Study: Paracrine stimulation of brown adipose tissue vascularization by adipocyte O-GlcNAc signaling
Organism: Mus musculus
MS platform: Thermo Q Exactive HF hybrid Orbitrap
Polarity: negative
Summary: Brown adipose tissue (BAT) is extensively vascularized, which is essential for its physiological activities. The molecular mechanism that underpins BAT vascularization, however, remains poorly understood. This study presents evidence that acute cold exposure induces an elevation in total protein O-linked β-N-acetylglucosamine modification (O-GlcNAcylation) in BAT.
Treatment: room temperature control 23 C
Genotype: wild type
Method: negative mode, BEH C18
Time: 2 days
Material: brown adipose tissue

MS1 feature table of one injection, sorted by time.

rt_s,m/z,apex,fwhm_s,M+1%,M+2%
578,325.2747,1.5e5,3,17,-
578,367.2312,9.4e4,5,21,-
578,119.0715,7.6e4,3,-,-
578,639.2777,4.4e4,2,-,-
578,529.2538,3.0e4,4,-,-
578,325.2384,2.8e4,4,-,-
578,119.0728,2.3e4,2,-,-
578,462.3229,1.7e4,4,-,-
578,492.3620,1.2e4,11,-,-
579,533.2878,2.5e5,3,-,-
579,522.2833,1.1e5,2,33,-
579,299.2014,9.9e4,2,20,-
579,415.2255,7.8e4,3,-,-
579,482.2939,7.4e4,4,-,-
579,645.3058,4.4e4,2,-,-
579,834.5678,2.1e4,8,50,-
579,765.5303,1.4e4,18,-,-
579,365.2309,2.9e5,2,-,-
579,680.3208,2.2e5,2,-,-
579,608.3203,1.5e5,3,27,65
579,595.4948,1.4e5,2,-,-
579,74.3122,1.2e5,2,-,-
579,333.2202,5.4e4,2,-,-
579,74.3129,3.6e4,2,-,-
579,296.8971,2.0e4,2,-,-
579,119.0350,2.0e4,5,-,-
579,548.3102,1.6e4,2,-,-
580,120.8202,1.5e5,3,-,-
580,720.3148,1.3e5,3,34,-
580,552.3091,8.4e4,3,38,-
580,458.2678,7.3e4,3,-,-
580,239.2015,6.8e4,6,-,-
580,153.0849,6.3e4,2,-,-
580,551.2593,5.0e4,2,-,-
580,570.2844,4.5e4,2,-,-
580,120.8215,4.1e4,2,-,-
580,359.6531,3.3e4,3,-,-
580,831.5973,2.4e4,9,-,-
580,651.3641,2.1e4,4,-,-
580,159.0663,1.7e4,5,-,-
580,770.5093,1.5e4,7,-,-
580,99.0088,1.5e4,11,-,-
580,303.1999,1.4e4,3,-,-
580,582.2373,1.3e4,6,-,-
581,381.2316,2.9e5,2,-,-
581,526.3136,2.5e5,2,24,26
581,356.2807,9.8e4,2,-,-
581,660.2540,5.1e4,4,-,-
581,520.9753,4.2e4,2,-,-
581,424.3068,3.8e4,5,-,-
581,580.3261,3.6e4,2,-,-
581,552.3301,2.4e4,2,-,-
581,157.0507,1.5e4,24,-,-
581,529.2796,2.2e5,3,33,-
581,131.3225,1.5e5,2,-,-
581,523.4634,1.4e5,2,-,-
581,312.2543,4.9e4,2,-,-
581,131.3240,3.9e4,2,-,-
582,450.3225,2.5e5,3,-,-
582,1043.6127,1.2e5,3,-,-
582,115.3187,8.0e4,4,-,-
582,196.0380,5.6e4,5,-,-
582,208.2465,3.0e4,7,-,-
582,233.1029,3.0e4,302,-,-
582,141.3357,2.0e5,3,-,-
582,141.0866,1.7e5,3,-,-
582,1019.6135,1.6e5,2,70,-
582,563.4223,1.3e5,3,-,-
582,565.3606,1.2e5,4,-,-
582,565.2373,1.1e5,3,-,-
582,368.2806,1.0e5,3,-,-
582,224.0693,9.9e4,2,-,-
582,125.0730,8.3e4,2,-,-
582,303.2328,8.0e4,5,-,-
582,125.3224,7.9e4,2,-,-
582,313.2172,5.3e4,3,-,-
582,208.2486,4.3e4,5,-,-
582,438.2624,3.9e4,2,-,-
582,438.3225,2.8e4,5,-,-
583,257.2273,2.0e5,3,16,-
583,410.2734,1.4e5,3,-,-
583,562.3151,8.1e4,2,-,-
583,538.2930,7.5e4,3,-,-
583,302.9830,6.7e4,3,-,-
583,554.3023,5.6e4,4,-,-
583,129.0194,3.7e4,17,-,-
583,632.3194,3.0e5,5,31,-
583,369.2046,2.3e5,3,17,-
583,995.6134,2.0e5,2,-,-
583,300.8629,1.9e5,2,40,-
583,75.3063,1.8e5,3,-,-
583,75.5565,1.4e5,3,-,-
583,339.2540,1.1e5,4,20,-
583,568.2661,8.6e4,5,40,-
583,301.5695,7.4e4,3,-,-
583,299.7780,6.8e4,3,-,-
583,302.9869,6.6e4,3,-,-
583,302.6664,6.0e4,2,-,-
583,977.5661,5.9e4,2,-,-
583,273.2069,3.9e4,3,-,-
